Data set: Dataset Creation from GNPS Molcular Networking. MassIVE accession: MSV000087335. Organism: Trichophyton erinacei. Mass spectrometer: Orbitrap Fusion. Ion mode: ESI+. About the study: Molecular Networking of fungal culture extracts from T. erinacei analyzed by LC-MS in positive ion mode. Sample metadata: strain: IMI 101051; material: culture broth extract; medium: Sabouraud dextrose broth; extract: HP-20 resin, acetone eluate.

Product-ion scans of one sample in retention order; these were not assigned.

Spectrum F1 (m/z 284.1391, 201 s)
97.068;4
98.067;7
115.113;13
124.067;11
125.075;5
130.050;75
131.160;8
132.092;29
133.176;6
137.029;4
140.074;7
141.099;5
145.122;7
152.132;66
153.086;90
154.130;31
155.002;100
156.078;8
166.178;5
169.052;6
169.999;37
171.139;7
211.150;6
212.090;20
213.201;6
238.145;3
239.106;62
240.069;22
240.980;4
242.110;3
255.168;13
256.124;19
257.105;4
266.118;10
267.064;18
268.010;4

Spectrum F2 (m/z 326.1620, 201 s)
112.093;3
127.153;3
130.108;9
132.101;3
138.122;26
152.019;3
153.043;3
154.124;3
155.032;4
172.165;4
178.148;4
189.126;4
195.160;22
196.214;3
197.119;78
198.101;9
209.118;3
230.118;2
237.172;3
239.060;3
265.105;4
266.096;3
267.161;4
279.047;2
281.182;3
283.170;100
284.075;93
285.095;23
295.104;4
296.009;4
297.075;3
298.216;55
299.174;32
307.190;7
308.104;5
309.112;11

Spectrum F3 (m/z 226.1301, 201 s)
84.044;15
97.067;18
100.058;62
101.023;2
112.085;72
113.046;11
115.074;3
120.090;5
122.126;4
126.069;2
127.026;7
136.079;72
137.038;6
140.123;4
141.055;11
151.090;3
153.945;3
162.057;11
162.905;3
164.176;6
169.047;9
169.967;4
178.136;38
179.089;9
179.977;9
182.085;11
183.059;27
184.099;6
190.047;18
196.073;95
197.125;37
198.094;20
199.050;7
207.106;7
208.072;100
209.024;17

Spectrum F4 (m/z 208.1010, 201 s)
81.015;12
84.014;7
100.086;32
109.049;50
110.121;36
124.041;64
125.034;2
126.105;6
138.071;2
140.121;12
149.023;2
152.085;22
161.127;3
162.056;15
163.049;7
164.066;100
164.976;14
166.185;3
178.181;2
179.111;3
180.090;33
181.015;4
190.107;18
191.052;4

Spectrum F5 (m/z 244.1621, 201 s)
69.980;3
127.094;33
141.086;5
155.076;100
156.024;6
169.070;26
187.119;7
197.995;5
226.199;19
227.132;12
228.119;3

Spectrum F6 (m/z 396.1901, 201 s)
186.151;7
195.103;5
209.089;5
211.135;30
228.118;5
238.141;7
265.102;9
282.129;9
283.098;8
297.109;6
300.000;6
305.100;6
306.268;7
322.189;48
325.126;7
327.051;12
331.114;16
336.289;9
348.150;18
349.303;13
350.218;15
351.294;20
352.222;15
353.176;49
359.120;11
360.202;19
361.145;12
366.026;8
367.120;15
368.124;62
369.107;23
369.967;6
377.110;29
378.148;100
379.147;63
380.139;7

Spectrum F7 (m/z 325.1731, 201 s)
169.088;25
197.172;9
226.121;17
228.024;3
250.089;8
254.114;17
297.134;100
298.111;10
307.104;3

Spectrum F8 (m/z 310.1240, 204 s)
120.142;8
132.091;5
166.125;26
178.104;10
264.132;26
265.100;3
282.134;16
292.096;100
293.051;10

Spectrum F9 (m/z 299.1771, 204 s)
111.945;4
115.021;3
136.074;2
159.136;6
165.119;4
169.119;2
170.119;3
184.098;4
187.092;10
201.031;7
202.153;100
202.934;3
212.958;3
214.011;5
214.987;4
219.991;3
229.288;3
237.883;6
238.873;2
253.164;8
255.041;5
256.142;4
270.040;5
271.230;10
277.990;6
280.129;4
281.212;15
282.021;12

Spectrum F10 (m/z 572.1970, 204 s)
189.105;20
237.168;19
286.128;7
327.065;20
336.079;11
356.201;29
373.190;9
384.192;79
385.167;25
402.135;16
426.307;7
427.948;10
433.144;10
457.266;9
469.176;8
488.340;11
497.058;11
505.200;36
506.248;30
507.291;19
508.144;13
515.241;24
517.125;8
518.282;18
524.167;22
527.246;11
528.085;9
535.231;86
536.249;50
543.275;8
547.070;8
553.232;100
554.227;91
555.197;53
562.141;14
563.275;17

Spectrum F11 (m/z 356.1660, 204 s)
112.067;5
121.092;5
135.030;4
137.054;4
138.015;7
152.052;11
155.102;12
156.120;5
180.096;67
195.970;2
209.216;54
210.136;2
217.190;7
219.070;2
220.032;13
237.161;100
237.946;24
271.143;5
298.187;10
299.161;65
300.201;9
313.080;10
314.175;16
327.027;5
328.032;2
338.194;24
339.235;13
340.387;3

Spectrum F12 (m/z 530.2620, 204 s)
167.068;22
168.172;4
189.147;24
189.905;3
193.997;12
195.048;38
195.949;3
212.138;10
217.178;47
218.031;13
245.184;69
246.200;19
314.201;81
315.241;20
331.090;4
341.054;18
342.237;100
343.184;13
374.912;6
411.281;6
416.290;15
427.381;3
429.366;4
432.274;5
433.183;77
434.119;22
455.056;12
456.012;3
473.045;7
479.233;8
483.863;5
493.011;4
501.291;7
512.078;23
513.180;13
521.566;3

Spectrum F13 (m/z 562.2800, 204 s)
325.345;3
406.208;4
434.225;9
491.204;100
492.227;32
534.239;57
535.265;15

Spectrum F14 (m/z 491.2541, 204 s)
210.179;8
238.134;26
239.207;3
254.105;9
307.147;3
406.217;33
407.234;13
434.269;100
435.227;26
436.348;3
447.199;3
463.216;48
464.209;16
473.188;4

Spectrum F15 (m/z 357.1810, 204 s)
196.078;6
283.127;2
308.301;4
309.151;100
310.059;5
311.169;6
313.124;3
321.129;5
328.135;10
329.092;6
330.199;3
338.239;4
339.211;29
340.117;7

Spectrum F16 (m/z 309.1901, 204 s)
117.093;2
135.074;3
150.142;23
164.139;30
165.082;3
196.093;36
196.912;4
210.192;21
253.160;3
263.141;100
264.082;20
291.182;4

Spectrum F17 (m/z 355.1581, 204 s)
152.960;2
170.101;2
184.239;2
195.077;3
211.255;5
212.978;3
222.065;2
239.047;3
241.126;11
242.106;2
243.265;4
280.189;3
283.129;5
284.197;2
291.013;3
292.108;2
295.158;3
296.066;3
300.100;3
307.202;100
308.137;5
309.217;16
310.202;8
311.192;4
312.107;4
319.179;12
320.153;3
325.018;2
327.187;10
328.219;52
337.149;47
338.079;23
339.080;2
346.798;4

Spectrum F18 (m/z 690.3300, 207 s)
406.311;7
407.195;3
434.163;15
435.139;6
453.190;3
491.198;36
492.260;7
534.341;9
561.564;2
562.262;59
563.190;16
593.244;2
605.356;2
615.216;3
632.693;4
633.295;100
634.289;31
635.325;3
662.334;20
663.273;5
671.318;10
672.331;13
673.282;5

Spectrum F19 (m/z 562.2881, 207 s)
406.208;2
434.246;8
435.244;2
491.216;100
492.203;38
493.112;4
534.282;32
535.265;8

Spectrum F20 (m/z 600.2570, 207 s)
456.162;9
457.281;2
522.207;3
534.214;21
535.217;8
546.223;3
547.247;2
564.199;23
565.237;9
581.414;5
582.272;100
583.244;29
591.060;3

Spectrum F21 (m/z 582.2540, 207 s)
261.109;8
279.055;4
297.075;6
489.219;2
507.342;3
534.217;100
535.265;34
546.258;23
547.236;9
563.228;3
564.205;97
565.251;35

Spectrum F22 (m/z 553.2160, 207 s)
181.066;3
189.056;25
211.134;5
250.995;3
268.035;13
269.031;3
286.166;100
287.115;19
343.137;25
344.010;2
365.090;15
366.267;4
382.143;6
383.201;9
450.274;5
451.182;5
456.191;94
457.227;23
458.181;3
466.119;43
466.926;3
477.121;3
478.441;3
484.008;3
496.190;2
497.281;3
507.251;2
517.323;5
535.299;9
536.306;7

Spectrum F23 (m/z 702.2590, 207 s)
354.936;5
380.193;4
418.206;74
419.015;4
433.316;6
448.163;8
451.306;5
460.097;6
467.809;5
478.106;56
479.122;5
496.198;8
514.204;5
515.147;10
586.150;5
587.370;12
605.219;10
620.186;6
627.296;6
628.207;6
635.144;4
636.318;48
637.295;18
648.240;10
659.150;8
661.156;4
665.257;14
666.335;100
667.360;25
674.412;6
675.263;7
676.671;5
683.256;21
684.280;35
685.225;28
692.734;4

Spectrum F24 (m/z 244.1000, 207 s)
130.036;2
171.098;15
177.001;2
198.114;100
199.086;12
199.980;3
201.015;2
216.056;3
226.098;8

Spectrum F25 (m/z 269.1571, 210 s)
115.124;48
115.948;2
127.088;21
155.041;50
155.987;3
182.222;2
212.159;11
251.132;100
252.085;10

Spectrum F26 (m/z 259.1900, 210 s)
84.089;10
112.079;5
120.113;21
130.051;14
157.095;5
175.069;19
186.212;4
203.120;35
204.016;4
214.087;6
231.144;100
232.070;13

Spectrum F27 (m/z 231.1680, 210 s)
84.052;25
84.986;9
85.912;2
91.100;5
112.090;55
120.091;38
121.062;3
130.032;8
134.088;4
144.045;2
169.167;2
169.894;3
172.097;2
175.059;4
186.120;100
187.024;24
187.909;3
190.125;2
203.110;20
204.216;3
212.196;3
213.160;6
214.133;25

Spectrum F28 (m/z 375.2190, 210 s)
231.196;11
261.086;6
309.161;59
310.151;5
315.259;2
339.219;6
356.377;11
357.219;100
358.222;11

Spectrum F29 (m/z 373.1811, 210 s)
229.194;11
307.164;12
337.205;3
355.185;100
356.125;16

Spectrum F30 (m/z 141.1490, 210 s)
68.102;5
69.995;42
86.056;13
96.097;82
97.012;3
98.108;12
112.013;4
113.050;100
114.008;16
123.123;14
124.050;18
124.972;5
